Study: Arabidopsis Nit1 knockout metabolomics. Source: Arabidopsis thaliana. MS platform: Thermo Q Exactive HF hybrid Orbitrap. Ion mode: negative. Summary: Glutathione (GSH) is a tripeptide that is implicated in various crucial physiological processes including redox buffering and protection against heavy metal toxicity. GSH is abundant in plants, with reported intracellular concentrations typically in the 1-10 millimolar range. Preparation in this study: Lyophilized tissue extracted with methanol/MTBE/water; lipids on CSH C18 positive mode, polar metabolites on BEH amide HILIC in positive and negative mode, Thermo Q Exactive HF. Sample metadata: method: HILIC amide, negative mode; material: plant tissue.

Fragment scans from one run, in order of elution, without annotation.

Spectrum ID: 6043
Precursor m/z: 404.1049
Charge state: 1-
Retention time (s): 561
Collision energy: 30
mass/charge;Relative [%]
61.9871;100

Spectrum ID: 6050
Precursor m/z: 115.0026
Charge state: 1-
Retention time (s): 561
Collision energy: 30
mass/charge;Relative [%]
71.0126;100
115.0029;15

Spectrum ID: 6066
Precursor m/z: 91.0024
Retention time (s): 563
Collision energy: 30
mass/charge;Relative [%]
66.7686;100
51.5613;87
71.9042;86
58.0019;84

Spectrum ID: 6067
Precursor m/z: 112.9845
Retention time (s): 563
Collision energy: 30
mass/charge;Relative [%]
106.4203;100
62.7620;97

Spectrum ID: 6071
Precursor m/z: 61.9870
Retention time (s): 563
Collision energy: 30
mass/charge;Relative [%]
61.9870;100

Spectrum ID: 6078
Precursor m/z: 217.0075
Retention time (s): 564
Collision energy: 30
mass/charge;Relative [%]
132.0293;100
88.0392;12
61.9871;8
115.0029;4

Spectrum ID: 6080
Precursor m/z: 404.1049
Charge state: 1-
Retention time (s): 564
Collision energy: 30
mass/charge;Relative [%]
61.9870;100

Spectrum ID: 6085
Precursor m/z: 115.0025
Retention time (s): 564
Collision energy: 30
mass/charge;Relative [%]
71.0126;100
115.0025;14
109.1469;2

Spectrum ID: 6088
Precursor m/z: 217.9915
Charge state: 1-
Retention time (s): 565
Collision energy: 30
mass/charge;Relative [%]
133.0132;100
115.0026;20
71.0125;3
72.9917;3

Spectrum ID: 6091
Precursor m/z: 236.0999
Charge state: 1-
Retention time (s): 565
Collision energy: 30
mass/charge;Relative [%]
61.9871;100

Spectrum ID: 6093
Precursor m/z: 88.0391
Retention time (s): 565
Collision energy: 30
mass/charge;Relative [%]
88.0391;100
56.6516;6
60.8691;6
80.8451;5

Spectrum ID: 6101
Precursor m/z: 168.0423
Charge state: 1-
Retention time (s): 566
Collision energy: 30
mass/charge;Relative [%]
78.9578;100
168.0424;8

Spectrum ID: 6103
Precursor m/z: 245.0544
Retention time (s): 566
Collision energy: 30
mass/charge;Relative [%]
61.9870;100

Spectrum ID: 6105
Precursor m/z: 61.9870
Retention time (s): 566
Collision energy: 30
mass/charge;Relative [%]
61.9870;100

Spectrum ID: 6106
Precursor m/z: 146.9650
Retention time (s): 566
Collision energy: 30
mass/charge;Relative [%]
61.9871;100
87.0077;15
85.0283;10

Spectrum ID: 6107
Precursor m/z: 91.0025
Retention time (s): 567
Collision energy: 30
mass/charge;Relative [%]
67.2618;100
88.7961;95
58.7751;94
74.1187;91
76.9566;90
61.4074;89

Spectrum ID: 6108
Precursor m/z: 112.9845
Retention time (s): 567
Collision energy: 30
mass/charge;Relative [%]
63.9958;100
77.0001;90
64.5069;84
55.6219;78

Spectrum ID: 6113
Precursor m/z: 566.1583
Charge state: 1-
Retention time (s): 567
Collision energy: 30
mass/charge;Relative [%]
61.9870;100

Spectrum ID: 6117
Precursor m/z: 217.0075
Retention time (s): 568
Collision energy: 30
mass/charge;Relative [%]
132.0292;100
88.0392;10
61.9871;5
115.0026;5
212.7616;5
212.7879;5

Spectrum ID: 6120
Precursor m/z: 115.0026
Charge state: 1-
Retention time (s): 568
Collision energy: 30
mass/charge;Relative [%]
71.0126;100
115.0027;12
110.2050;3
57.0880;2
51.4953;2
63.4850;2
58.1913;2

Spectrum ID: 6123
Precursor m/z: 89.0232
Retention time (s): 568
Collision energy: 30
mass/charge;Relative [%]
89.0234;100
72.2284;13
78.8081;13
80.2416;13
59.0127;12
68.3221;10

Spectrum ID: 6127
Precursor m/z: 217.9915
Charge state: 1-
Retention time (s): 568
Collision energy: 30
mass/charge;Relative [%]
133.0132;100
115.0027;20
71.0128;4
72.9919;3

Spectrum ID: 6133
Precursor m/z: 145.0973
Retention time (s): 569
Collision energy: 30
mass/charge;Relative [%]
145.0973;100
53.5137;1
132.7777;1
121.2402;1
64.1507;1

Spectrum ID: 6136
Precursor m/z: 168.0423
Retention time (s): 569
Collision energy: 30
mass/charge;Relative [%]
78.9578;100
168.0424;7

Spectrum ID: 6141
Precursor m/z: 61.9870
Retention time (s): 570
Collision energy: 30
mass/charge;Relative [%]
61.9870;100

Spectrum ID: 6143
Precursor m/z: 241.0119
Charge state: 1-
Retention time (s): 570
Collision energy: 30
mass/charge;Relative [%]
241.0120;100
78.9578;29
96.9685;12
223.0013;1

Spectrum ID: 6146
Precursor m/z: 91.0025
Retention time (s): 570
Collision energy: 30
mass/charge;Relative [%]
60.6993;100
76.1653;96
58.4485;95
84.0357;92

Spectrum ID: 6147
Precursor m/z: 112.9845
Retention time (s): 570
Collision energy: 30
mass/charge;Relative [%]
80.2627;100
53.2547;96
54.1157;93
55.3609;85

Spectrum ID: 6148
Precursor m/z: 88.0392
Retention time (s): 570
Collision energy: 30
mass/charge;Relative [%]
88.0392;100
84.3583;7
72.2559;6

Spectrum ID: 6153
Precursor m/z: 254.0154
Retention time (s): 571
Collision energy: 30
mass/charge;Relative [%]
61.9871;100

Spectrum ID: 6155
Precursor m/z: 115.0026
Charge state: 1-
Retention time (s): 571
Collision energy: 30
mass/charge;Relative [%]
71.0126;100
115.0026;13
64.6418;2
87.3501;2

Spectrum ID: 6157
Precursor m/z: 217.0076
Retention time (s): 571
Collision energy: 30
mass/charge;Relative [%]
132.0293;100
88.0393;11
61.9872;7
115.0026;5

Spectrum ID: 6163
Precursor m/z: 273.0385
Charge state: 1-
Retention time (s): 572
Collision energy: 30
mass/charge;Relative [%]
273.0386;100
110.9841;27
241.0125;11
78.9577;9
265.8665;1

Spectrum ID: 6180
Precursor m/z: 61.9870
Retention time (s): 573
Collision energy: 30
mass/charge;Relative [%]
61.9870;100

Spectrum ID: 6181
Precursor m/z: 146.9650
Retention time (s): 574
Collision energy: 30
mass/charge;Relative [%]
61.9870;100
87.0075;7
85.0282;2

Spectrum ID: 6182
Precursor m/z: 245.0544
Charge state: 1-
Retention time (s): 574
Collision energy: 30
mass/charge;Relative [%]
61.9871;100

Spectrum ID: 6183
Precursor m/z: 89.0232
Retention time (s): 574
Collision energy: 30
mass/charge;Relative [%]
89.0231;100
66.8604;15
50.8105;13
80.0686;12

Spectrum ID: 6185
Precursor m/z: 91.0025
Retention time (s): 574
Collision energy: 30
mass/charge;Relative [%]
57.5093;100
66.5973;93
53.0589;93

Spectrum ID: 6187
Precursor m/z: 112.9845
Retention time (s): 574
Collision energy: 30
mass/charge;Relative [%]
68.9945;100
105.1953;75

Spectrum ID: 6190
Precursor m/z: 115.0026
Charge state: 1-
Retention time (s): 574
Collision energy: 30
mass/charge;Relative [%]
71.0126;100
115.0028;11
106.1516;3
60.6858;2
56.4451;2

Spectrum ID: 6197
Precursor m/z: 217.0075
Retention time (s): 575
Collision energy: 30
mass/charge;Relative [%]
132.0292;100
61.9871;11
88.0391;10
188.8949;5
170.8858;4
115.0027;3

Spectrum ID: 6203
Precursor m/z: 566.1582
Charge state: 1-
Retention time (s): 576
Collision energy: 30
mass/charge;Relative [%]
61.9871;100

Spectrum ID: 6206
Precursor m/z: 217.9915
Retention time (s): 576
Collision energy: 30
mass/charge;Relative [%]
133.0132;100
115.0026;20
71.0126;4
72.9918;2

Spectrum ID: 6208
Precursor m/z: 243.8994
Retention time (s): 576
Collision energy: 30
mass/charge;Relative [%]
61.9871;100
243.8995;47
197.9060;42

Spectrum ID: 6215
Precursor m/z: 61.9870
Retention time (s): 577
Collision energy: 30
mass/charge;Relative [%]
61.9870;100

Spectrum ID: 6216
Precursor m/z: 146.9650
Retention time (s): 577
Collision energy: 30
mass/charge;Relative [%]
61.9871;100
87.0078;8
85.0281;4

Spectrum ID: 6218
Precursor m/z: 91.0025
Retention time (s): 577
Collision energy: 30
mass/charge;Relative [%]
83.8873;100

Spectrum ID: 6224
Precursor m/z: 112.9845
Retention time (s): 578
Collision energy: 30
mass/charge;Relative [%]
91.4639;100
95.1239;95
52.9473;80

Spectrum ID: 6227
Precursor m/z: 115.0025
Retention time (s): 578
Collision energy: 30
mass/charge;Relative [%]
71.0125;100
115.0028;14
87.9881;3
87.0817;3

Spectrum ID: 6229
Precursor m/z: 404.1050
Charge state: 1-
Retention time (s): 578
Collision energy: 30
mass/charge;Relative [%]
61.9871;100

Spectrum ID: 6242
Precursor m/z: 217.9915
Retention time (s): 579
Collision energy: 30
mass/charge;Relative [%]
133.0132;100
115.0026;20
71.0126;3
72.9919;2

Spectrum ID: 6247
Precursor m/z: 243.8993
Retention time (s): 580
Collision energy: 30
mass/charge;Relative [%]
61.9870;100
243.8994;41
197.9060;40

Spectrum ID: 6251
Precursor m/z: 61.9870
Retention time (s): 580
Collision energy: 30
mass/charge;Relative [%]
61.9870;100

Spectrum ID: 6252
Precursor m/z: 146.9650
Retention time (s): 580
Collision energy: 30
mass/charge;Relative [%]
61.9870;100
87.0076;5

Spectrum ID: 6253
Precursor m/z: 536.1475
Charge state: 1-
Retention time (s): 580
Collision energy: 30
mass/charge;Relative [%]
61.9870;100
216.0273;4

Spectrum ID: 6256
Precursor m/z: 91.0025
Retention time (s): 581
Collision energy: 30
mass/charge;Relative [%]
89.3559;100
87.0189;83

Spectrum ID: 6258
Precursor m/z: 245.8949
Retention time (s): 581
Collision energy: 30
mass/charge;Relative [%]
61.9871;100
245.8949;40
199.9012;38

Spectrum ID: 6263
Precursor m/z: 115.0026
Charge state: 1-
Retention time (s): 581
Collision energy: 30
mass/charge;Relative [%]
71.0125;100
79.5859;6
99.0406;5
54.3347;5
115.0025;5

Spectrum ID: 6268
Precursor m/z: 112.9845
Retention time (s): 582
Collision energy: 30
mass/charge;Relative [%]
68.9949;100
62.5005;70
91.7929;68
83.5434;64
81.8940;62
83.5490;61
52.2064;60

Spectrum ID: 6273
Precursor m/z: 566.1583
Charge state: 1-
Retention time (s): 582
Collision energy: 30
mass/charge;Relative [%]
61.9871;100

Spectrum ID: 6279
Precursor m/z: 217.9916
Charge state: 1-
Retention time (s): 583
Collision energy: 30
mass/charge;Relative [%]
133.0133;100
115.0025;21
71.0127;4
61.9872;3
72.9921;2
171.8850;2

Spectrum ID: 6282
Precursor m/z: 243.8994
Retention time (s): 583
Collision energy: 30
mass/charge;Relative [%]
61.9871;100
197.9061;44
243.8995;43

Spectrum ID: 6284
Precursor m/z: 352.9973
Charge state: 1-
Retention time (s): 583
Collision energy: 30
mass/charge;Relative [%]
263.0019;100
352.9972;51
334.9873;20
111.0076;17
211.9536;6
265.0184;6
155.0818;5
236.9868;5
151.9685;3
221.0273;3
309.0078;3
262.9697;2
325.0013;2
266.9960;2

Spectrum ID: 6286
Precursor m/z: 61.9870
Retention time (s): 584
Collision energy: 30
mass/charge;Relative [%]
61.9870;100

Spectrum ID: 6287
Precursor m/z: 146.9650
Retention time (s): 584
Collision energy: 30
mass/charge;Relative [%]
61.9871;100
87.0076;6
85.0284;4

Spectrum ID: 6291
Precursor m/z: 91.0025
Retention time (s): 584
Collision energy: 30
mass/charge;Relative [%]
86.3550;100
55.8202;92

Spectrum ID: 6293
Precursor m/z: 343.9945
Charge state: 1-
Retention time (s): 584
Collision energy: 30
mass/charge;Relative [%]
343.9957;100
300.0048;97
96.9683;63
259.0228;47
256.0154;44
103.9190;23
245.9947;22
227.9833;18
158.9613;11
212.0239;9
78.9579;9
104.9266;8
304.2364;5
54.9802;5

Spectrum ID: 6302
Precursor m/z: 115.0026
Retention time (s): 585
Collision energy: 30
mass/charge;Relative [%]
71.0126;100
115.0023;7
101.0102;4
65.8854;4
52.9544;3

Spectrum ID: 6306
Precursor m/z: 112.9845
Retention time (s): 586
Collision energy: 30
mass/charge;Relative [%]
68.9944;100
73.8397;88
65.5022;88
106.2563;83
88.2593;82
72.0044;73

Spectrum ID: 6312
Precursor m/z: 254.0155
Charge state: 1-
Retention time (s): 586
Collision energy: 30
mass/charge;Relative [%]
61.9871;100
214.7780;8

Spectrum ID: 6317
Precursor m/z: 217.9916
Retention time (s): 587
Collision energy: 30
mass/charge;Relative [%]
133.0132;100
115.0026;20
171.8846;10
213.0373;7
71.0126;4
61.9872;3
125.8912;3

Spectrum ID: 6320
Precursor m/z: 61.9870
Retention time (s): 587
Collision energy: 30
mass/charge;Relative [%]
61.9870;100

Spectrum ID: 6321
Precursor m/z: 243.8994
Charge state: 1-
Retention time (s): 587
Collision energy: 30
mass/charge;Relative [%]
61.9871;100
197.9061;45
243.8994;44
216.8872;5

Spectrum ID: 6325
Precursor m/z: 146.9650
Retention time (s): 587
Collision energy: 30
mass/charge;Relative [%]
61.9871;100
87.0075;8
85.0285;6

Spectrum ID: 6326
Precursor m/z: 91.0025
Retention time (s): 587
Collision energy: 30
mass/charge;Relative [%]
77.7619;100
60.1122;86

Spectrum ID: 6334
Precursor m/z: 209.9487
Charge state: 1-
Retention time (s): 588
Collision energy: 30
mass/charge;Relative [%]
61.9871;100
209.9490;67
93.2897;6
101.4464;6
183.0957;6
80.6449;6
93.3501;5
65.8149;5

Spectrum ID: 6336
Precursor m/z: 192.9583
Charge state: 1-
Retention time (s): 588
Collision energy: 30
mass/charge;Relative [%]
61.9871;100
164.9632;90
192.9585;15
148.9681;10

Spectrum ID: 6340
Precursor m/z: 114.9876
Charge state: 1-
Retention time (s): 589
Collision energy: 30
mass/charge;Relative [%]
102.9876;100
86.9926;21
70.9976;7

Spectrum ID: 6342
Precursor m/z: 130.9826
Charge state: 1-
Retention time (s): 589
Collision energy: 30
mass/charge;Relative [%]
102.9877;100
111.1541;10
55.4991;7

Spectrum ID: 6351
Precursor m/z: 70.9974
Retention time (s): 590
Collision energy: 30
mass/charge;Relative [%]
64.0072;100
64.2181;87

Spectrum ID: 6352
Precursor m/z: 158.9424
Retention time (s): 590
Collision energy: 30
mass/charge;Relative [%]
130.9826;100
102.9876;31
114.9876;15
86.9926;11
70.9976;4

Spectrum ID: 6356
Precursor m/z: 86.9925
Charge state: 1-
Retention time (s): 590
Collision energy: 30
mass/charge;Relative [%]
74.9926;100
80.7248;16
54.5274;15

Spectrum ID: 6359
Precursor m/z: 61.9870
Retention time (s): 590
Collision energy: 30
mass/charge;Relative [%]
61.9870;100

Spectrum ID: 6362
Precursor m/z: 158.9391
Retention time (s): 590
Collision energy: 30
mass/charge;Relative [%]
130.9826;100
102.9876;30
114.9876;15
86.9926;12
70.9976;4

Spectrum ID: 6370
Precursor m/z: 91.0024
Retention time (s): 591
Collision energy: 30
mass/charge;Relative [%]
56.9998;100
58.4211;98
64.5548;92
62.6207;91
57.4365;87

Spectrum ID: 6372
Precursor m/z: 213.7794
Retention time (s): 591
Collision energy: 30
mass/charge;Relative [%]
148.1112;100
186.0260;71
107.8586;57
191.9743;56

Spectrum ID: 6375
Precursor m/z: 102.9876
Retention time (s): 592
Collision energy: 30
mass/charge;Relative [%]
74.9927;100
66.7724;12
73.4549;11
56.2241;11

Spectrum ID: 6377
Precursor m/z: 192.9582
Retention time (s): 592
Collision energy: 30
mass/charge;Relative [%]
164.9632;100
61.9871;99
192.9588;17
148.9679;7

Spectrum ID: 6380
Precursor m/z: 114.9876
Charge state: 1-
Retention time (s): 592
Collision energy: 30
mass/charge;Relative [%]
102.9876;100
86.9926;22
70.9976;8

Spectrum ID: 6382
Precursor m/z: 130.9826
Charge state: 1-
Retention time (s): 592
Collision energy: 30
mass/charge;Relative [%]
102.9875;100
64.4711;10
84.1975;9
127.9090;8
64.4674;8
62.7598;7

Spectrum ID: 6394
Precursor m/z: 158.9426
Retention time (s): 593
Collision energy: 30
mass/charge;Relative [%]
130.9826;100
102.9875;32
114.9876;16
86.9926;12
70.9976;5
